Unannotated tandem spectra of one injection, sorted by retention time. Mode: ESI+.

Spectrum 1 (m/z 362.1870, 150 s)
81.0715:100;102.0927:92;123.1215:44;161.9180:45;294.0536:28;303.0694:36;304.8713:35;316.0290:42;317.0775:36;323.1500:43

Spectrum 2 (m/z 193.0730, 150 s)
109.9499:32;113.9637:100;114.0869:25;146.0610:27;148.0741:31;148.0861:30;151.0512:43;155.0277:66;166.0909:35;176.0715:46

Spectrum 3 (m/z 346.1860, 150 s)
99.0459:45;102.0893:75;232.9268:82;241.9460:90;246.1273:53;246.1421:31;286.8875:45;299.0263:53;302.0320:33;303.1345:100

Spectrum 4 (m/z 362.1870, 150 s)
102.0890:100;102.0974:45;123.1176:42;234.9247:32;271.9886:31;274.9948:41;304.9439:50;315.0509:40;317.0023:46;317.1195:54

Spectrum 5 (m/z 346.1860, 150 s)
102.0930:71;143.8549:67;158.0060:36;185.0272:41;217.9871:63;230.8861:50;255.9363:100;260.0254:56;269.9715:64;330.9894:39

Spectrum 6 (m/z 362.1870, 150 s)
102.0929:100;123.1127:20;224.9795:24;236.9676:63;248.8912:22;298.9004:22;317.0080:28;317.1291:21;320.9947:24;346.0995:28

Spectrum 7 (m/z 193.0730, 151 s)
72.9356:27;113.9648:86;138.0653:27;146.0598:40;151.0333:26;153.0125:26;155.0296:100;174.0561:91;176.9539:27;193.0702:50

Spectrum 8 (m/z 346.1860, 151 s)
102.0941:44;123.1165:25;191.9713:26;192.0025:30;217.9866:100;233.0073:26;258.8782:27;273.0624:34;303.1176:27;307.9847:47

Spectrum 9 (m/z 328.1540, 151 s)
87.0591:44;123.1165:91;128.0902:46;204.9821:64;205.9870:74;228.1074:75;242.1241:43;246.0067:100;304.7672:41;310.1674:52

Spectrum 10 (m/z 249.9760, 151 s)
190.0409:17;192.0235:76;207.0551:8;208.0267:10;210.0346:100;228.0436:11;232.0205:10;232.0700:8;234.0356:16;236.0494:25

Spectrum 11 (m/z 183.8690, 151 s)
89.0365:7;97.9688:27;99.0027:3;100.9564:3;116.0501:10;117.0311:5;128.9938:5;141.9611:4;144.0455:100;145.0412:15

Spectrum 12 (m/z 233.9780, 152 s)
108.0600:50;134.0620:49;160.1216:68;190.0493:100;192.0007:99;193.0010:55;194.9564:75;197.0381:59;202.1175:54;207.0804:69

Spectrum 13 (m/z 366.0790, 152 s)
206.0406:24;234.0310:6;250.0299:100;251.0318:13;268.0430:6;290.0596:29;320.1076:6;347.0601:14;348.0622:8;349.0768:26

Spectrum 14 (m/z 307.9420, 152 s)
199.9764:25;232.0088:25;247.0012:81;247.0697:25;250.0267:100;266.0192:42;267.0172:30;270.0041:63;291.0535:44;292.0467:67

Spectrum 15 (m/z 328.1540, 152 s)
162.0633:12;195.9331:8;200.0022:18;212.9631:8;246.0089:100;247.0070:8;248.0294:8;259.0202:10;309.0522:8;313.0857:10

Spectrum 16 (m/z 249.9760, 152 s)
160.9650:24;188.0260:17;190.0491:44;192.0251:69;209.0238:26;210.0366:42;211.0345:23;224.0479:23;232.0203:45;234.0378:100

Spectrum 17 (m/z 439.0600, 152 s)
250.0295:4;278.0244:5;347.0609:3;349.0760:6;365.0714:4;393.0668:100;394.0688:20;395.0762:5;411.0774:20;412.0803:4

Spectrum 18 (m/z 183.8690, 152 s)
89.0398:6;97.9686:11;116.0508:11;144.0450:100;145.0480:15

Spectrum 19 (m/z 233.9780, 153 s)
134.0652:69;173.9782:100;173.9988:40;190.0463:97;191.9912:46;192.0009:95;193.9993:49;195.0221:63;195.9359:79;218.1115:40

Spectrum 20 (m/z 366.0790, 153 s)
206.0413:15;250.0307:40;268.0417:6;290.0610:12;320.0749:7;320.1134:6;347.0629:28;348.0615:18;349.0780:100;350.0822:28

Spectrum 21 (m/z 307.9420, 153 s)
178.0693:23;206.0470:24;223.9945:22;234.0112:22;234.0317:22;248.9235:22;249.1550:22;250.0293:100;291.0569:36;292.0519:51

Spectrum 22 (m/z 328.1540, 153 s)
190.0463:13;200.0000:18;202.0176:20;233.0330:12;246.0068:100;247.0007:22;247.0146:22;248.0177:13;250.0280:19;310.1441:16

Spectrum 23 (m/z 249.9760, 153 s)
97.9710:18;138.9599:22;178.0439:19;190.0467:56;191.0175:32;206.0402:49;208.0557:26;231.0767:21;232.0231:33;234.0331:100

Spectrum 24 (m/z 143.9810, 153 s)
60.9875:7;78.9976:5;89.0403:73;89.1258:4;91.0556:5;102.0135:79;116.0498:100;117.0314:4;117.0546:6;120.0227:3

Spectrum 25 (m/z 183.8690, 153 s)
89.0409:3;97.9685:21;116.0467:13;141.9585:6;141.9831:4;144.0445:100;144.9987:4;145.0447:7;146.0542:5

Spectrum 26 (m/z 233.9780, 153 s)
145.0163:47;149.0181:50;176.0251:55;176.0700:39;191.9942:82;193.0107:77;194.9513:100;195.0153:47;195.0260:45;196.0060:48

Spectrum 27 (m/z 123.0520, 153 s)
94.0358:69;98.0966:100;109.0543:50;123.0513:48

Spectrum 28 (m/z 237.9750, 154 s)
155.0287:77;157.0454:83;183.9363:33;197.0032:34;197.0389:53;198.0445:24;198.9747:45;199.0162:100;199.0263:36;201.0350:41

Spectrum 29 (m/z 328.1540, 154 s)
138.9051:19;153.0690:15;199.9890:24;215.0236:45;246.0063:100;248.0232:14;249.0730:11;257.0603:12;271.0295:14;285.0964:14

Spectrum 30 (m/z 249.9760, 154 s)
122.0737:26;136.0633:32;169.0448:46;189.9035:32;204.9535:46;212.0501:30;213.0322:100;231.0977:31;232.0145:80;234.0343:71

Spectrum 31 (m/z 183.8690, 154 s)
97.9683:100;98.9721:24;117.0408:14;127.0304:14;127.0403:17;141.9590:26;142.9897:14;144.0452:62;145.0444:35;158.0600:16

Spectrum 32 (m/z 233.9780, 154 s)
145.0552:33;146.9740:28;149.0208:78;165.0079:29;169.0399:27;192.9708:82;193.0096:100;194.0070:33;194.9545:50;196.0084:47

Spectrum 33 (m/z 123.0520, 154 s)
69.0668:47;78.0328:26;80.0479:54;81.0304:45;97.0674:29;105.0710:24;108.0578:100;109.0491:46

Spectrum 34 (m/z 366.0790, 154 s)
228.0458:100;250.0258:32;277.0582:21;323.0634:18;324.0799:21;324.1071:27;326.0850:45;327.0821:34;328.0833:18;347.0472:17

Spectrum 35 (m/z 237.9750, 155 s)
123.9046:16;155.0231:24;168.0253:15;180.0238:14;195.0243:19;196.0133:22;197.0403:100;197.0752:15;199.0155:56;200.0947:20

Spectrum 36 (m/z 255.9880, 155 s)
133.0035:16;142.9981:19;158.1140:17;172.0389:18;175.9778:29;197.0395:26;216.0214:18;217.0249:17;237.0154:18;241.0297:100

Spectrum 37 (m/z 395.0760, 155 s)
228.0435:86;250.0259:16;256.0435:28;318.0620:18;348.0753:13;350.0677:16;354.1558:19;377.0687:100;377.0936:73;378.0713:25

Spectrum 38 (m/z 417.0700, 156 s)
184.0563:14;228.0460:50;229.0430:5;270.0528:11;337.0762:7;355.0870:100;356.0863:16;357.0641:9;373.0954:11;399.0793:8

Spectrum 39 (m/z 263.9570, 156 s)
174.0084:15;174.0180:15;176.0300:29;204.9463:13;208.0197:21;218.0038:100;219.0126:10;220.0198:35;226.0261:11;236.0160:27

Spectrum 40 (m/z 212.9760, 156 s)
90.9041:26;131.9317:72;135.0482:22;166.0628:16;171.0236:100;172.9886:27;173.0349:30;174.0701:20;196.0003:17;196.0474:18

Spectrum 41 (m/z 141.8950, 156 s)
60.9872:15;101.0406:4;102.0138:100;103.9545:3;116.0480:5;128.0509:55

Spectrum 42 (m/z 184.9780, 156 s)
97.9719:7;128.0461:24;132.0422:7;143.0338:7;144.0486:6;145.0423:7;146.0606:100;147.0610:14;148.0372:7;172.0583:10

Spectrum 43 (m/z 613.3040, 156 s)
221.0456:18;355.0878:16;359.9821:18;362.9857:26;378.0495:23;407.8650:22;408.0359:18;437.9200:23;460.0449:17;485.3557:100

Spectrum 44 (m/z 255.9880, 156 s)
172.0358:45;175.9714:20;175.9803:48;199.0217:19;216.0222:100;217.0075:21;219.9699:18;239.0565:20;241.0301:26;241.1051:12

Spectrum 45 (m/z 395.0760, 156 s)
158.0025:34;199.9902:14;238.0144:16;243.2097:29;250.0229:17;310.9584:19;349.0735:17;360.9307:15;377.0691:100;378.0781:38

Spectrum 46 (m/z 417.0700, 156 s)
184.0563:25;195.0330:24;228.0444:83;329.1418:43;331.9940:27;337.0785:25;340.1595:26;344.9480:93;355.0839:100;356.0919:27

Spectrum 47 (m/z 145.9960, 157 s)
91.0547:3;118.0667:8;128.0505:100;129.0548:17;130.0090:8

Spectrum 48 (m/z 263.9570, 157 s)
132.0395:6;164.0261:8;174.0113:29;176.0291:18;204.9503:31;208.0181:23;218.0025:100;220.0206:31;236.0093:30;245.0491:6

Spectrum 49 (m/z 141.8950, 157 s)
60.9865:20;97.0299:4;102.0143:100;116.0630:5;117.0574:3;120.0245:12;128.0499:8

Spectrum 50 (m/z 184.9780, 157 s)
98.9686:15;128.0493:14;129.0520:10;142.9642:10;143.0291:13;144.0179:11;144.0414:17;145.0449:29;146.0594:100;147.0652:10

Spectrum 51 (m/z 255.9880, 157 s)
123.1193:10;155.0297:34;173.0412:14;175.9802:17;193.9969:12;199.0200:100;215.0488:18;215.0885:9;216.0231:23;217.0294:54

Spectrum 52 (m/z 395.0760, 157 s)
249.0435:65;264.9868:31;283.0903:100;285.0107:47;303.1894:33;307.9934:46;313.9834:38;351.1486:35;377.0863:30;379.1671:33

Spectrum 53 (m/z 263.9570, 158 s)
160.9585:34;175.0528:19;176.0296:14;193.0634:13;204.9512:100;205.9065:17;206.0074:14;218.0009:19;219.0058:13;222.9606:24

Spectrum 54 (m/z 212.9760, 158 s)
127.0310:4;131.9323:13;133.9230:6;143.0276:8;171.0238:100;172.0257:8;173.0027:5;173.0374:27;174.0584:4;189.0344:12

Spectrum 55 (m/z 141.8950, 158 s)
60.9880:7;102.0138:100;116.0512:3;120.0249:13

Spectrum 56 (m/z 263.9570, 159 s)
160.9619:33;177.2021:11;179.9862:11;180.9630:10;185.0382:9;204.0273:13;204.9515:100;222.9625:22;226.0717:9;246.1512:13

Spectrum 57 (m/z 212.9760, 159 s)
121.0101:11;129.9490:12;131.9307:100;133.9224:14;133.9311:25;146.0574:13;167.0166:13;171.0249:84;173.0369:18;174.0569:12

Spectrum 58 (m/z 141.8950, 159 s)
60.9868:22;78.9946:5;102.0132:100;103.0170:3;120.0231:17

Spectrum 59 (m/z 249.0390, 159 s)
116.1089:31;144.9190:31;176.0738:20;186.0547:46;188.9062:100;192.9774:26;204.0680:31;206.9120:26;231.0721:38;232.0619:59

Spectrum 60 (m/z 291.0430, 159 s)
160.9605:27;161.9170:32;202.1083:33;204.9497:52;222.9604:42;231.0779:50;232.0673:59;246.0343:24;249.0897:100;250.9581:27

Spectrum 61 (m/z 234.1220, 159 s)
102.0915:18;153.0122:38;177.0726:6;192.9756:8;193.0126:10;194.9542:23;195.9300:10;195.9423:8;197.0025:100;197.0369:9

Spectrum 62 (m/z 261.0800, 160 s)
160.9576:18;180.9584:100;181.9573:7;198.9699:12;204.9481:24;219.9989:9;221.9852:40;222.0334:5;222.9610:10;222.9878:6

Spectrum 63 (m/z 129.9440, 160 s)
102.0504:100;108.9636:38;114.9595:35

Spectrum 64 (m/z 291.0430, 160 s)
161.9184:23;164.9878:29;188.0324:22;202.1054:41;204.9500:100;231.0721:39;232.0625:33;249.0875:87;250.9593:46;253.0333:30

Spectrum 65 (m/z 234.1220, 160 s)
86.0975:25;102.0921:39;123.1191:21;153.0171:17;176.9568:11;191.9930:14;194.9584:18;195.9325:13;197.0040:100;215.0812:39

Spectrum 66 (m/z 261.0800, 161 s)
180.9572:100;180.9824:9;182.9874:14;198.9685:9;204.9396:11;204.9538:23;220.0007:8;221.9842:14;222.0189:7;222.9681:11

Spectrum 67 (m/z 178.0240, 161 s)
92.9619:9;96.9610:100;97.9587:10;98.9608:50;114.9705:11;128.9523:18;136.0768:18;137.9857:38;138.9850:11;139.9900:16

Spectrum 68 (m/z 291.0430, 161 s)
162.0553:30;189.0683:21;202.0503:34;202.1059:30;204.9520:36;214.0508:20;220.0592:24;231.0751:55;232.0631:35;249.0848:100

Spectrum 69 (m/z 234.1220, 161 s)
102.0905:54;123.1140:68;153.0133:25;154.9873:20;194.9553:71;195.9317:30;196.0266:17;197.0019:100;215.0845:30;234.1235:19

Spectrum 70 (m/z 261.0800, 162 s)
160.9615:19;180.9597:100;182.9850:32;198.9684:17;204.0258:21;204.9531:98;221.9849:61;222.9643:26;223.0303:23;224.0180:16

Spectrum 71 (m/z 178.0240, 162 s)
96.9616:63;98.9615:54;109.9726:8;128.9497:16;132.0468:10;136.0341:10;137.9901:38;139.9878:17;142.0062:9;160.0386:100

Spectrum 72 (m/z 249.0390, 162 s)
116.1077:16;123.1138:22;144.9094:30;144.9194:18;188.9090:100;204.9563:20;206.9169:48;208.0092:15;231.0948:16;232.0691:25

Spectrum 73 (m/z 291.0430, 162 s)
128.0457:22;160.9608:29;202.0459:22;204.9504:100;222.9573:27;222.9676:24;231.0736:54;233.9054:21;249.0768:27;249.0910:41

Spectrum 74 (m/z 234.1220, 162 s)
103.0529:36;176.0713:90;176.9514:40;190.0494:26;194.9569:100;195.9301:52;197.0057:69;215.0923:49;216.0881:34;219.0797:30

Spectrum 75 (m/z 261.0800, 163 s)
160.9616:64;180.9588:48;198.9676:23;202.9041:13;204.0240:17;204.9510:100;221.0050:23;221.9877:27;222.9625:31;224.0146:13

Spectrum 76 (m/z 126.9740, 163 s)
85.0468:38;88.9837:49;110.0366:100

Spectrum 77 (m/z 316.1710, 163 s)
102.0924:3;115.0385:5;159.0658:20;176.0923:21;216.1237:100;217.1271:10

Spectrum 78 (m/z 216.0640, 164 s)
99.0462:23;102.0899:7;115.0383:12;133.9250:9;159.0601:10;159.0695:18;160.0387:11;178.0518:100;201.0355:9;216.0665:14

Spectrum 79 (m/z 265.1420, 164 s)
160.9610:35;204.9515:100;205.0291:65;205.9061:17;205.9526:18;222.9696:35;224.0107:16;232.0180:75;250.0250:16;251.0834:17

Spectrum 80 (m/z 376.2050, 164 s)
84.0863:17;102.0900:38;116.1077:100;124.1181:10;283.0284:16;296.1351:13;335.1603:10;340.2434:11;347.1304:24;358.2237:11

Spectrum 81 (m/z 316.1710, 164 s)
99.0456:4;115.0391:4;123.1181:3;159.0660:22;176.0920:15;216.1231:100;217.1277:11;232.0204:6;260.1483:5;316.1695:6

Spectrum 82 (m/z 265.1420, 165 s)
160.9589:25;188.0255:34;204.0208:38;204.9505:100;205.0286:89;222.9588:36;226.0036:56;232.0157:85;232.0286:32;250.0265:32

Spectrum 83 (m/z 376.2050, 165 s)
102.0922:65;116.1063:100;123.1196:62;261.9712:23;288.0539:23;303.1903:35;319.0577:31;330.1421:28;341.1240:31;358.2380:21

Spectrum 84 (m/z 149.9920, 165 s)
108.0859:15;109.0322:24;109.0683:23;111.0843:23;115.9704:100;120.0418:13;124.0170:27;124.9636:23;135.0894:22;136.0337:13

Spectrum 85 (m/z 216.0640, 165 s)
84.0806:8;99.0434:36;102.0913:34;115.0384:16;130.0054:9;133.9289:11;159.0656:100;175.0539:6;178.0147:8;216.0641:15

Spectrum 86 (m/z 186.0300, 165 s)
102.9528:40;120.9572:71;127.0285:41;132.0427:73;137.0613:39;138.9650:38;143.9322:88;144.0471:100;146.0223:54;146.0583:67

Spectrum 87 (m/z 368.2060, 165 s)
189.9808:15;246.9168:17;282.9153:15;283.0754:20;313.1352:13;320.0029:18;327.0789:100;329.0087:16;330.0578:17;333.0884:13

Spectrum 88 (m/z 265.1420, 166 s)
160.9611:30;182.0159:36;204.9584:11;205.0286:9;205.9510:10;223.0046:8;223.0188:18;226.0065:100;227.0130:8;250.0302:8

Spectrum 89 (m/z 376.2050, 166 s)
116.1070:100;123.1202:46;186.1121:40;213.8868:74;250.0284:42;260.8380:36;295.0659:59;314.0602:51;335.1600:37;376.1997:37

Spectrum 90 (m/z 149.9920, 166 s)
70.9606:90;90.0515:60;106.0660:95;109.0549:42;117.0584:35;133.0198:82;136.0472:100

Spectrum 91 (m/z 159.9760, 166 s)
99.0473:23;105.0700:12;116.0237:10;131.0675:17;133.0618:26;134.0628:16;143.0327:15;144.0429:100;144.0534:19;145.0573:22

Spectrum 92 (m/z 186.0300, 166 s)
60.9878:30;88.9799:33;127.0309:41;127.0406:33;143.9827:64;145.0100:62;145.0455:41;146.0617:81;147.0602:100;160.0751:31

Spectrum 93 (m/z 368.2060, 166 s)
165.1692:19;236.1010:22;241.0770:20;266.9936:20;278.0405:22;321.1243:32;325.0827:25;327.0757:100;327.2101:24;328.0786:29

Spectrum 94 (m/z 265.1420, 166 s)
102.0914:16;144.1035:15;160.9591:30;165.0773:19;179.0302:41;182.0148:45;204.9499:49;223.0197:70;226.0056:100;227.0084:15

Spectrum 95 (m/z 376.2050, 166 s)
84.0812:62;116.1082:95;181.0488:52;220.9290:100;226.8823:53;245.9684:58;265.9061:61;291.0226:64;313.0184:77;336.9730:58

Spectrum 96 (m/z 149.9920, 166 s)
68.0624:67;77.0325:44;94.0689:42;108.0821:44;123.0864:94;124.0328:41;132.0763:42;132.0943:55;134.0056:100;135.0452:92

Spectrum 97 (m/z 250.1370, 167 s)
84.0792:25;102.0935:61;116.1075:50;123.1158:46;153.1295:24;177.1095:25;209.0381:28;211.0595:60;213.0824:100;231.0975:25

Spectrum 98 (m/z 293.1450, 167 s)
130.9795:40;169.9882:67;185.0017:36;189.9150:38;193.1345:45;202.1088:100;204.9509:86;213.9669:98;253.0195:52;255.0980:49

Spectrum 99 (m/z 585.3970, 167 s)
199.0762:44;202.1120:45;284.1866:80;285.1940:38;376.0568:46;385.2646:35;385.9400:100;389.1264:34;402.2133:58;469.3246:31

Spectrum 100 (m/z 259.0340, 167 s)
133.0009:10;171.0362:14;174.0564:11;180.9583:13;184.0550:12;213.0817:100;222.0107:13;231.0909:17;241.0256:10;241.0769:52

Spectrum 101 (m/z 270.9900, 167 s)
147.0355:16;185.0873:14;195.0711:15;203.0975:19;211.0654:17;213.0820:100;231.0921:74;249.1011:10;254.1083:66;255.1100:9

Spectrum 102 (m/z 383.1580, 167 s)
259.0891:13;317.2596:15;337.1010:13;337.1215:10;343.0161:12;347.1209:13;364.1048:13;365.1750:100;366.1625:11;366.1769:25

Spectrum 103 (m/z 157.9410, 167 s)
103.0066:5;105.0740:7;129.0540:40;130.0663:100;131.0631:7;131.0715:11;134.0594:13;143.0780:19;144.0383:39;144.0505:26

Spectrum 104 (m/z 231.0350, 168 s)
171.0354:12;189.9295:10;193.0113:11;196.0565:12;213.0795:81;214.0810:19;216.0452:8;216.0670:16;217.0724:100;218.0774:11

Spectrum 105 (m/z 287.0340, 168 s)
163.0344:21;188.9067:65;206.9195:23;224.9258:16;241.0745:71;242.0741:31;254.1055:86;255.1027:66;270.1031:100;272.1213:45

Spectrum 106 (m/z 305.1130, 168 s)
122.0732:36;175.0540:28;223.8651:26;225.0305:21;241.0753:17;260.0899:18;267.0468:17;277.1121:100;278.1116:29;279.1064:20

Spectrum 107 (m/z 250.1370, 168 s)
102.0910:14;116.1061:22;178.9961:13;192.9789:20;195.0690:19;204.9505:14;209.0260:17;211.0177:13;211.0529:26;213.0813:100

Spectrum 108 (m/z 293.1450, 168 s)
169.9796:100;202.1055:23;204.9521:58;213.9693:29;233.9082:25;253.0611:25;255.0419:24;257.0848:20;265.1721:20;275.1080:26

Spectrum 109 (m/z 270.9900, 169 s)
183.0241:12;185.0863:14;203.0954:22;213.0804:100;229.0596:12;231.0919:66;232.0967:11;246.0791:20;254.1080:64;255.0426:11

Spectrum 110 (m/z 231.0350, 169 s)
106.9921:14;148.9106:17;171.0300:13;191.9631:28;193.0963:13;194.0095:26;194.0675:13;197.0885:23;214.0560:13;217.0707:100

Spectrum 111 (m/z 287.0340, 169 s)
183.1080:22;186.9138:18;188.8941:30;188.9053:100;205.9970:40;206.9150:61;226.9165:22;251.1311:56;269.0934:24;269.1396:18

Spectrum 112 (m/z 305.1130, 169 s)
122.0687:17;123.0763:12;124.0866:14;138.0394:10;223.8641:11;277.1009:39;277.1122:100;278.1142:26;279.1088:15;288.0749:15

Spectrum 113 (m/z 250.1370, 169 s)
167.0317:78;192.9843:32;193.0441:42;207.0564:33;209.0366:40;210.0699:100;211.0549:61;213.0242:36;220.0776:46;232.0710:51

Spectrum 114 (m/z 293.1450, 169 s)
161.9219:28;170.0246:88;189.9144:32;189.9262:37;204.9516:100;214.0119:30;219.0907:54;222.9572:35;233.9029:46;251.9139:31

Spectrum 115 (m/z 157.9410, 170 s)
116.0250:23;116.0531:11;116.9815:11;119.0791:13;130.0646:100;131.0748:11;144.0444:33;144.0529:16;145.0535:13;156.0769:12

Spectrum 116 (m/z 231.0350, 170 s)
146.0681:54;149.0234:43;172.0560:55;181.0477:43;194.0054:53;197.0762:84;198.0859:52;213.0656:63;214.0660:43;215.1240:100

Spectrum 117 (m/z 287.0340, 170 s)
102.0887:36;188.9059:98;188.9165:26;202.1063:36;205.9804:25;206.9148:100;246.0791:34;247.0049:24;251.1319:29;269.1458:32

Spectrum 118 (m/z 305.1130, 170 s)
123.0826:23;134.0582:17;222.9362:19;242.0927:21;243.0643:17;250.9960:23;265.0606:18;274.0743:28;277.1071:27;305.1109:100

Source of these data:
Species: Lecanicillium psalliotae
MS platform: Xevo TQ MS
Medium: brown rice
Strain: H35
Title: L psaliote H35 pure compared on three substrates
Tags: Hyperparasite fungi
